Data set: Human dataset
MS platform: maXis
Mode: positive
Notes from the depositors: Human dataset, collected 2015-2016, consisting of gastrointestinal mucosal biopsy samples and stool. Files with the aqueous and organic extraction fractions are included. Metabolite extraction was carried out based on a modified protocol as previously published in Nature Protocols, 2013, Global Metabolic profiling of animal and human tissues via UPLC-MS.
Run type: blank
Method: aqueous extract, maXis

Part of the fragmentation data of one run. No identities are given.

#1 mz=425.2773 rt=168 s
[121.109  44 / 133.081  48 / 137.055  39 / 144.005  38 / 153.019  48 / 156.012  45 / 156.977  39 / 158.010  45 / 167.035  40 / 170.988  74 / 173.004  58 / 184.081  39 / 185.005  42 / 188.992  70 / 199.047  40 / 213.036  72 / 217.039  39 / 229.042  43 / 273.108  45 / 283.105  44 / 287.129  42 / 297.189  55 / 306.914  42 / 313.193  38 / 319.132  38 / 326.947  39 / 343.184  41 / 343.799  44 / 346.184  45 / 349.190  40 / 359.751  41 / 377.252  62 / 409.257  44 / 423.254  77 / 423.330  38 / 425.277  100]

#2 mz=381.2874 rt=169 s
[95.084  34 / 100.073  31 / 111.113  31 / 142.118  40 / 145.011  35 / 152.068  32 / 156.181  31 / 163.147  36 / 172.011  36 / 172.978  40 / 183.073  31 / 184.996  31 / 185.018  39 / 195.171  31 / 203.009  57 / 212.188  33 / 214.246  100 / 215.020  34 / 215.252  31 / 215.881  34 / 223.081  34 / 247.232  34 / 247.939  33 / 256.249  33 / 301.798  50 / 320.320  34 / 321.305  31 / 338.125  36 / 338.330  58 / 339.218  76 / 342.948  31 / 361.298  34 / 363.311  39 / 379.192  34 / 379.281  48 / 381.290  36]

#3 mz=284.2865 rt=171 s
[100.074  9 / 102.091  11 / 114.087  12 / 115.962  28 / 116.106  10 / 117.958  13 / 134.092  46 / 149.126  8 / 172.173  8 / 175.854  10 / 185.088  9 / 192.867  19 / 193.869  9 / 194.863  10 / 199.888  11 / 200.869  11 / 202.864  12 / 209.952  10 / 210.878  23 / 211.129  12 / 211.878  15 / 212.873  11 / 215.885  31 / 220.861  30 / 221.865  11 / 228.890  10 / 230.857  15 / 230.881  23 / 233.894  27 / 235.890  19 / 236.888  8 / 238.871  19 / 263.880  9 / 266.275  9 / 282.210  16 / 284.286  100]

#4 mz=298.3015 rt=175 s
[91.903  8 / 102.087  17 / 115.962  13 / 116.105  6 / 117.959  8 / 118.964  8 / 119.950  12 / 125.096  7 / 130.115  6 / 133.007  6 / 133.097  7 / 135.963  7 / 146.124  6 / 146.966  7 / 185.878  6 / 186.179  8 / 197.873  6 / 197.965  7 / 198.962  6 / 202.154  6 / 207.036  7 / 214.079  6 / 215.201  6 / 215.883  8 / 230.884  9 / 231.945  6 / 233.896  14 / 240.262  6 / 246.893  6 / 255.952  6 / 256.259  7 / 257.237  6 / 263.009  6 / 279.085  6 / 279.218  6 / 298.302  100]

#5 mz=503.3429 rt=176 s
[121.063  10 / 124.087  9 / 166.978  8 / 177.164  10 / 184.885  9 / 187.051  10 / 190.083  9 / 192.980  7 / 195.979  9 / 212.008  10 / 220.968  8 / 230.087  7 / 234.145  8 / 235.101  9 / 244.842  8 / 253.288  7 / 260.902  11 / 270.986  8 / 307.149  7 / 314.191  7 / 334.708  8 / 336.107  9 / 337.120  29 / 337.163  11 / 338.124  15 / 354.180  9 / 357.329  8 / 361.936  12 / 378.302  8 / 386.230  7 / 392.324  10 / 430.008  8 / 444.237  9 / 465.286  9 / 501.353  15 / 503.344  100]

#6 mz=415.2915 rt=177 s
[93.059  11 / 116.049  7 / 116.982  11 / 130.995  8 / 132.094  6 / 134.064  6 / 140.984  6 / 145.015  6 / 145.099  7 / 147.117  6 / 149.089  7 / 156.974  6 / 186.977  7 / 213.033  6 / 213.123  7 / 217.024  8 / 217.074  9 / 217.836  6 / 233.068  7 / 247.119  6 / 249.070  10 / 260.847  6 / 281.114  6 / 298.790  7 / 301.125  10 / 316.929  7 / 341.072  6 / 349.716  7 / 350.877  6 / 353.929  7 / 399.010  6 / 401.977  6 / 413.234  6 / 413.284  14 / 413.320  13 / 415.290  100]

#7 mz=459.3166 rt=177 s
[66.962  6 / 115.958  6 / 117.955  6 / 118.972  6 / 130.961  5 / 133.098  8 / 133.928  5 / 133.970  6 / 141.994  6 / 174.987  6 / 176.892  6 / 205.104  6 / 211.016  5 / 215.072  6 / 232.097  6 / 275.108  6 / 277.101  8 / 293.096  13 / 296.185  5 / 302.872  6 / 309.267  6 / 311.277  7 / 321.142  5 / 321.202  6 / 336.175  6 / 338.358  6 / 343.175  6 / 355.206  6 / 359.207  7 / 366.393  6 / 437.018  6 / 440.487  6 / 457.295  9 / 457.341  14 / 457.438  6 / 459.316  100]

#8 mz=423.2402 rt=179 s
[130.995  18 / 141.017  18 / 144.990  21 / 145.009  20 / 145.990  18 / 155.010  30 / 155.031  22 / 156.976  33 / 157.011  17 / 158.991  37 / 160.987  37 / 167.032  28 / 170.991  100 / 171.040  20 / 173.005  41 / 174.984  63 / 176.996  22 / 181.048  33 / 184.978  46 / 185.005  57 / 186.007  16 / 187.001  27 / 188.999  46 / 190.996  19 / 195.065  23 / 198.997  24 / 199.019  40 / 199.999  18 / 200.989  17 / 203.018  17 / 215.031  24 / 239.054  19 / 340.186  17 / 341.188  34 / 359.197  23 / 421.220  18]

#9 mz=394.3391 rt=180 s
[116.970  2 / 126.967  1 / 134.094  17 / 135.091  1 / 139.109  1 / 141.021  1 / 145.000  1 / 148.984  1 / 153.019  1 / 155.008  1 / 155.037  1 / 157.008  2 / 157.183  1 / 158.969  2 / 158.993  3 / 160.982  1 / 170.991  4 / 173.008  2 / 174.987  2 / 184.980  1 / 185.015  1 / 189.003  2 / 203.019  1 / 228.035  1 / 229.039  2 / 267.086  1 / 280.105  1 / 281.717  1 / 291.228  1 / 322.246  3 / 323.254  6 / 324.257  2 / 332.167  2 / 360.251  1 / 374.342  1 / 394.340  100]

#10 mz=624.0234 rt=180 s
[331.950  2 / 393.964  5 / 415.965  3 / 455.980  3 / 475.986  4 / 477.981  5 / 539.998  12 / 558.007  6 / 622.020  100 / 624.023  3]

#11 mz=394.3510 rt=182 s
[115.964  3 / 116.980  2 / 127.981  2 / 133.001  3 / 134.055  3 / 134.098  26 / 135.100  3 / 144.008  2 / 158.999  2 / 160.001  2 / 167.014  2 / 167.036  2 / 169.027  2 / 170.996  6 / 173.012  4 / 173.027  2 / 174.995  4 / 185.013  6 / 189.007  3 / 197.068  2 / 199.028  3 / 217.037  2 / 220.233  2 / 250.770  2 / 271.121  2 / 298.979  2 / 301.040  2 / 311.154  2 / 322.260  7 / 323.266  5 / 326.168  2 / 331.181  3 / 333.177  2 / 347.389  2 / 349.193  2 / 394.351  100]

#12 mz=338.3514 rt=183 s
[93.073  28 / 95.088  53 / 97.068  47 / 97.104  29 / 100.078  55 / 107.088  58 / 109.105  67 / 111.084  50 / 111.121  24 / 114.096  45 / 121.103  73 / 125.100  35 / 126.104  22 / 128.111  32 / 135.120  82 / 139.114  67 / 142.127  36 / 149.136  74 / 153.132  41 / 156.142  37 / 163.152  38 / 167.148  26 / 177.166  25 / 181.166  23 / 191.184  51 / 198.190  27 / 212.203  20 / 233.231  22 / 251.246  19 / 254.290  35 / 261.265  21 / 303.312  67 / 304.316  23 / 321.325  33 / 322.324  23 / 338.351  100]

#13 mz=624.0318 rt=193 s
[331.955  2 / 393.969  3 / 455.986  2 / 475.991  3 / 477.987  5 / 540.005  10 / 558.016  5 / 622.029  100 / 624.034  3]

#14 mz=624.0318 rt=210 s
[393.969  3 / 413.975  2 / 415.972  2 / 455.987  3 / 475.992  4 / 477.988  5 / 540.005  12 / 558.014  4 / 622.029  100 / 624.033  2]

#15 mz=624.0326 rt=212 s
[393.970  3 / 413.976  2 / 455.986  2 / 475.991  3 / 477.988  5 / 540.005  13 / 558.015  4 / 622.029  100 / 624.031  3]

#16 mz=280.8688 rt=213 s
[109.009  12 / 111.080  12 / 111.970  10 / 113.964  22 / 116.963  10 / 121.035  10 / 127.864  20 / 143.858  13 / 149.024  26 / 157.867  10 / 170.865  11 / 172.860  29 / 174.877  15 / 174.987  10 / 179.018  13 / 184.871  13 / 188.876  25 / 190.871  100 / 192.883  17 / 193.875  10 / 197.906  10 / 198.878  11 / 200.867  55 / 204.944  11 / 206.872  19 / 208.883  68 / 213.888  41 / 215.894  12 / 216.918  10 / 218.869  22 / 225.887  17 / 226.893  20 / 228.869  17 / 231.896  33 / 236.877  30 / 241.886  12]

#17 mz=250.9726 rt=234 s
[97.063  10 / 97.953  15 / 112.088  9 / 113.963  20 / 115.961  100 / 116.957  19 / 117.959  17 / 120.959  10 / 131.977  14 / 133.968  36 / 137.967  10 / 138.006  9 / 146.878  11 / 149.924  10 / 149.990  9 / 162.987  11 / 165.918  10 / 171.120  13 / 171.872  9 / 174.856  15 / 175.006  11 / 185.928  10 / 186.917  9 / 189.877  13 / 190.878  23 / 190.924  10 / 191.873  10 / 200.887  10 / 203.937  15 / 204.939  11 / 206.887  9 / 207.033  10 / 208.946  16 / 211.978  12 / 225.903  12 / 247.913  11]

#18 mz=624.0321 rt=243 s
[393.970  2 / 455.985  2 / 475.991  3 / 477.987  4 / 540.005  11 / 558.014  4 / 622.029  100 / 624.031  2]

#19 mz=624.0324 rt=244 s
[393.969  3 / 455.985  3 / 475.992  3 / 477.987  4 / 540.005  13 / 558.014  4 / 622.029  100 / 624.032  2]

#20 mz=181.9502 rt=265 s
[95.976  22 / 96.973  17 / 97.968  100 / 98.956  9 / 98.972  11 / 99.934  8 / 99.972  13 / 100.930  13 / 101.948  9 / 108.941  10 / 108.957  13 / 109.063  12 / 112.956  7 / 113.963  43 / 113.988  7 / 114.964  11 / 117.943  9 / 118.942  14 / 128.936  8 / 128.970  9 / 130.949  8 / 131.972  6 / 132.992  10 / 134.994  9 / 135.868  8 / 139.960  10 / 141.134  10 / 141.921  12 / 141.959  30 / 155.981  7 / 158.972  10 / 162.016  10 / 165.892  8 / 165.972  10 / 166.998  10 / 169.064  8]

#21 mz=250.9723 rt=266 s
[113.962  13 / 114.962  13 / 115.959  100 / 116.960  7 / 117.960  12 / 132.928  7 / 133.969  15 / 134.976  8 / 148.935  7 / 149.058  10 / 152.942  7 / 157.901  10 / 160.912  10 / 161.021  7 / 162.885  10 / 166.951  7 / 168.923  8 / 170.956  11 / 177.908  7 / 179.912  9 / 182.946  10 / 184.965  8 / 185.022  8 / 185.927  22 / 188.971  7 / 189.885  7 / 192.943  9 / 197.906  10 / 201.042  8 / 201.981  7 / 203.986  10 / 209.943  8 / 211.813  8 / 215.912  7 / 227.955  9 / 229.993  7]

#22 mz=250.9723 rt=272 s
[71.000  8 / 97.995  9 / 99.986  12 / 103.096  8 / 113.962  26 / 114.963  9 / 115.958  100 / 116.961  13 / 116.995  6 / 117.960  6 / 126.875  8 / 127.974  6 / 128.954  8 / 132.904  7 / 133.970  33 / 134.972  8 / 155.983  6 / 159.951  8 / 160.961  7 / 161.907  6 / 162.872  7 / 166.944  7 / 167.920  8 / 170.860  8 / 170.951  7 / 177.860  9 / 177.913  7 / 186.936  13 / 189.888  6 / 203.935  9 / 213.088  6 / 223.929  6 / 229.060  9 / 234.878  7 / 243.874  7 / 245.867  8]

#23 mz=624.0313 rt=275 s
[393.969  3 / 413.975  2 / 415.971  2 / 455.985  3 / 475.991  3 / 477.987  4 / 540.004  13 / 558.014  4 / 622.029  100 / 624.031  2]

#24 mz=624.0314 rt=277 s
[393.969  3 / 455.986  2 / 475.992  3 / 477.988  5 / 540.004  12 / 558.014  4 / 622.029  100 / 624.031  2]

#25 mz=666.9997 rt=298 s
[103.009  3 / 184.965  2 / 202.971  2 / 290.005  2 / 307.024  3 / 373.966  3 / 393.959  3 / 394.028  2 / 403.862  2 / 415.967  3 / 422.876  2 / 437.137  2 / 443.188  3 / 453.728  3 / 455.984  3 / 477.992  8 / 493.716  2 / 493.800  2 / 497.730  2 / 513.746  2 / 516.413  2 / 532.692  3 / 540.003  11 / 542.675  2 / 550.627  2 / 557.928  2 / 558.101  2 / 560.805  3 / 596.728  2 / 621.783  2 / 622.026  100 / 623.029  20 / 624.030  3 / 639.549  2 / 651.948  3 / 658.018  3]

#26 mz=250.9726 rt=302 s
[65.907  9 / 113.964  7 / 114.058  7 / 114.961  15 / 115.906  7 / 115.959  100 / 116.961  8 / 117.068  6 / 117.958  6 / 131.974  12 / 133.969  31 / 133.996  7 / 147.025  9 / 156.990  6 / 163.942  7 / 166.910  7 / 167.916  7 / 168.963  6 / 174.882  7 / 176.941  5 / 178.906  6 / 179.047  8 / 179.883  6 / 183.007  6 / 189.929  6 / 190.933  6 / 192.950  9 / 201.919  8 / 203.935  8 / 205.933  7 / 206.912  6 / 211.943  9 / 225.867  5 / 226.929  7 / 232.948  8 / 242.937  5]

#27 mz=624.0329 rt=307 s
[393.970  3 / 413.974  2 / 455.986  3 / 475.992  3 / 477.987  5 / 540.005  12 / 558.015  4 / 622.029  100 / 624.031  2]

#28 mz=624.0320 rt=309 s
[393.969  3 / 455.985  3 / 475.992  3 / 477.987  6 / 540.004  11 / 558.014  4 / 622.028  100 / 624.031  2]

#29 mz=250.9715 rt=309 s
[98.974  5 / 113.963  8 / 114.961  20 / 115.959  100 / 117.955  7 / 117.997  8 / 126.976  6 / 127.862  8 / 132.971  7 / 133.968  24 / 134.969  6 / 137.959  6 / 141.061  6 / 149.907  5 / 151.976  8 / 152.942  8 / 156.016  7 / 157.976  7 / 162.936  5 / 165.043  8 / 170.952  6 / 173.937  6 / 178.125  7 / 180.884  6 / 189.100  6 / 194.919  7 / 200.920  7 / 203.952  8 / 206.849  8 / 208.009  6 / 209.946  6 / 221.006  7 / 223.023  7 / 224.933  6 / 226.950  7 / 244.097  7]

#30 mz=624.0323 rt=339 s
[393.969  3 / 413.975  2 / 415.971  2 / 455.987  3 / 475.992  4 / 477.989  5 / 540.004  13 / 558.015  4 / 622.029  100 / 624.032  2]

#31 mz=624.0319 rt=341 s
[393.970  3 / 413.975  2 / 455.985  2 / 475.991  4 / 477.988  4 / 540.005  12 / 558.015  4 / 622.029  100 / 624.032  2]

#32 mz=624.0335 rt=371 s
[331.952  3 / 393.970  3 / 413.976  3 / 455.986  3 / 475.993  5 / 477.989  6 / 540.005  14 / 541.007  2 / 558.015  5 / 622.029  100 / 624.033  3]

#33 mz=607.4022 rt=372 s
[74.107  5 / 117.101  5 / 161.127  5 / 214.908  5 / 227.055  5 / 227.969  5 / 252.046  5 / 260.106  5 / 272.930  6 / 296.993  5 / 313.213  6 / 317.197  6 / 317.796  6 / 322.766  5 / 354.923  5 / 383.144  6 / 396.012  5 / 398.889  5 / 410.267  5 / 410.759  6 / 412.832  7 / 417.096  5 / 437.117  6 / 455.831  5 / 462.792  6 / 465.036  5 / 491.736  5 / 505.956  5 / 525.077  5 / 532.643  5 / 545.755  6 / 547.759  5 / 569.742  5 / 581.977  5 / 594.105  5 / 607.401  100]

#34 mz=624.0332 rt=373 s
[393.969  4 / 413.976  3 / 415.971  2 / 455.987  2 / 475.993  3 / 477.988  6 / 540.005  13 / 558.016  5 / 622.029  100 / 624.031  2]

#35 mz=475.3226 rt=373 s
[115.968  6 / 133.084  8 / 135.082  6 / 137.922  5 / 150.014  6 / 150.114  7 / 150.938  8 / 157.108  8 / 161.086  5 / 165.128  7 / 170.061  5 / 188.125  5 / 208.893  6 / 209.923  5 / 210.848  6 / 214.012  5 / 214.868  6 / 239.886  7 / 241.036  5 / 261.998  6 / 270.868  7 / 283.831  5 / 302.980  5 / 305.139  6 / 305.866  5 / 309.041  6 / 321.143  6 / 354.867  7 / 358.064  6 / 361.170  5 / 373.236  8 / 420.248  5 / 424.787  7 / 437.034  5 / 459.390  5 / 475.323  100]

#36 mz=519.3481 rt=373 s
[125.081  9 / 133.079  9 / 137.043  11 / 162.155  10 / 166.084  10 / 177.113  9 / 195.953  12 / 199.034  9 / 216.880  9 / 219.906  13 / 226.094  9 / 227.834  12 / 230.899  10 / 236.762  9 / 287.786  9 / 296.952  10 / 302.928  11 / 308.039  14 / 311.120  21 / 314.766  10 / 318.963  10 / 334.174  10 / 337.124  11 / 371.736  9 / 381.993  12 / 398.743  9 / 402.294  10 / 431.884  9 / 441.111  9 / 448.153  10 / 452.946  11 / 484.276  12 / 490.846  11 / 500.711  9 / 516.802  10 / 519.346  100]

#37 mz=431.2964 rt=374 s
[136.999  7 / 161.104  6 / 163.073  7 / 173.133  6 / 176.944  8 / 176.976  6 / 186.868  6 / 204.967  6 / 207.013  7 / 211.085  7 / 219.090  6 / 223.145  7 / 224.007  9 / 234.124  6 / 239.901  6 / 257.098  6 / 267.090  7 / 291.806  6 / 295.922  8 / 299.121  6 / 311.158  6 / 311.772  6 / 321.898  6 / 325.912  7 / 328.174  6 / 329.177  6 / 342.889  6 / 351.109  6 / 355.095  6 / 366.177  8 / 369.173  7 / 378.184  6 / 383.934  6 / 392.775  6 / 409.760  6 / 431.298  100]

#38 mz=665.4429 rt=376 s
[133.925  3 / 162.140  4 / 169.993  4 / 196.937  3 / 211.053  4 / 256.977  3 / 287.725  3 / 293.966  4 / 304.057  3 / 310.017  3 / 371.013  3 / 371.269  3 / 372.995  4 / 380.879  4 / 383.654  3 / 385.217  4 / 385.790  3 / 431.037  3 / 435.332  4 / 441.801  4 / 448.831  3 / 455.708  3 / 459.199  3 / 478.002  4 / 480.752  4 / 494.327  3 / 505.683  3 / 512.163  3 / 519.807  4 / 590.429  3 / 597.317  3 / 622.029  20 / 622.181  3 / 636.854  3 / 663.431  7 / 665.444  100]

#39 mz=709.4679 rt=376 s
[127.959  6 / 181.120  6 / 189.163  6 / 191.145  6 / 222.143  5 / 226.863  5 / 250.188  6 / 251.866  7 / 305.164  6 / 343.055  6 / 357.034  5 / 368.868  6 / 379.205  5 / 398.750  5 / 404.758  5 / 415.069  6 / 419.967  5 / 436.182  5 / 449.058  6 / 472.944  5 / 504.450  6 / 516.341  6 / 519.331  6 / 522.648  6 / 528.769  5 / 529.729  5 / 534.015  7 / 568.989  7 / 587.741  6 / 605.056  5 / 607.655  6 / 609.013  6 / 622.018  9 / 650.835  5 / 655.951  5 / 709.471  100]

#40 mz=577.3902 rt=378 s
[132.104  4 / 149.022  4 / 158.073  3 / 160.965  4 / 173.026  3 / 173.956  3 / 184.887  4 / 205.010  3 / 233.941  3 / 236.976  3 / 240.240  3 / 263.832  3 / 279.786  3 / 299.155  5 / 301.146  4 / 309.814  4 / 327.123  3 / 333.016  3 / 349.179  3 / 349.893  3 / 355.972  3 / 401.151  4 / 440.227  3 / 444.211  3 / 466.731  4 / 487.948  3 / 493.293  3 / 514.595  3 / 516.043  3 / 532.675  3 / 533.818  3 / 535.643  3 / 558.394  4 / 573.188  3 / 575.404  3 / 577.390  100]
